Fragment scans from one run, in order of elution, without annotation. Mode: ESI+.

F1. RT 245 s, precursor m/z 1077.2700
343.039:559 450.252:559 470.074:839 539.292:519 762.189:519 901.342:500 928.349:519 950.140:819 964.730:620 984.198:620 986.990:999 1028.946:580 1030.110:959 1034.409:699 1035.997:600 1040.201:600 1051.177:559 1055.159:739 1061.342:580 1070.469:759 1074.571:500 1074.691:500

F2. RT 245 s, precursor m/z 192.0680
65.039:234 68.983:122 105.071:173 107.073:183 108.075:99 108.088:239 121.030:864 123.044:97 128.049:473 128.058:163 129.067:150 134.061:363 135.055:129 136.053:157 146.060:282 149.024:999 150.088:230 150.096:412 151.065:103 165.068:262 178.074:135 190.032:138

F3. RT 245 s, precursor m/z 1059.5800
235.106:31 696.148:32 853.318:53 875.330:33 982.875:79 991.242:59 991.872:33 993.126:31 1018.291:32 1022.282:70 1028.092:39 1043.263:32 1046.265:45 1046.389:33 1053.253:44 1054.103:37 1055.479:76 1057.277:187 1057.369:47 1057.408:45 1057.912:65 1059.592:999

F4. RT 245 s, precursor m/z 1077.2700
677.203:219 800.198:177 854.377:313 892.182:242 907.742:160 938.888:189 938.947:999 966.703:183 967.917:231 977.305:160 986.188:248 1009.556:183 1029.903:166 1030.815:290 1034.291:160 1049.035:337 1070.478:307 1072.440:579 1072.674:171 1072.731:171 1073.974:242 1075.229:195

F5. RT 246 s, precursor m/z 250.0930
79.058:114 105.068:181 111.019:135 121.027:177 138.058:160 148.117:156 161.017:114 162.077:156 173.026:114 178.075:114 190.931:122 192.100:139 194.110:143 205.112:202 207.109:185 232.097:126 232.117:215 234.089:588 234.103:194 235.099:999 236.099:666 248.103:257

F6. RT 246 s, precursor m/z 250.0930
98.073:92 99.001:95 103.052:224 117.081:239 120.080:147 121.064:92 135.100:114 145.104:95 149.023:92 149.032:195 163.041:173 179.096:143 181.100:139 186.097:103 192.079:150 193.027:191 204.086:99 224.110:106 234.087:253 235.097:965 235.110:999 236.105:150

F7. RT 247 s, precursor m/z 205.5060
95.050:148 107.034:45 107.040:115 110.060:367 122.060:117 123.046:61 138.052:53 138.061:38 151.027:332 164.064:40 166.051:999

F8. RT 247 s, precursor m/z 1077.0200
298.141:337 545.984:298 562.502:726 596.370:350 841.247:324 863.905:363 894.202:311 897.250:324 944.690:389 952.240:441 967.989:662 968.405:441 969.029:311 1009.723:337 1019.255:519 1060.847:428 1065.464:519 1069.300:441 1071.187:311 1074.145:545 1075.105:999 1075.240:363

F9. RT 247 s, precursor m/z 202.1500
65.046:362 81.070:209 91.056:999 92.056:209 115.053:238 120.961:257 127.059:209 131.076:247 142.079:799 142.949:266 145.090:695 157.102:381 158.101:476 162.044:466 174.090:210 175.070:238 177.058:333 184.177:580 185.081:219 186.139:362 187.149:219 189.034:276

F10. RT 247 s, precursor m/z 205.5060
95.034:44 95.050:119 107.037:56 110.058:146 110.065:352 122.060:119 123.046:71 138.055:144 138.066:45 149.024:82 151.021:126 151.028:144 151.037:65 165.068:31 166.052:999 178.074:37 191.071:130 192.080:36

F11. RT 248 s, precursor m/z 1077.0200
163.059:193 204.095:420 218.186:294 332.112:235 344.112:210 561.805:201 923.134:210 930.131:252 966.697:201 967.927:252 1003.796:353 1014.415:260 1025.364:210 1041.196:210 1063.607:999 1067.257:227 1068.270:571 1068.733:327 1072.716:445 1072.753:260 1074.269:319 1074.867:227

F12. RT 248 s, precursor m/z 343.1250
131.051:41 133.069:46 299.164:999 300.170:184

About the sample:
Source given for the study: cover crops
Preparation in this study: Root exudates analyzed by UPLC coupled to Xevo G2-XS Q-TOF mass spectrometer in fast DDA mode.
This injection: material: root exudate
Study: CoverCrop RootExudates LCMS/MS DDA
Tags: cover crops
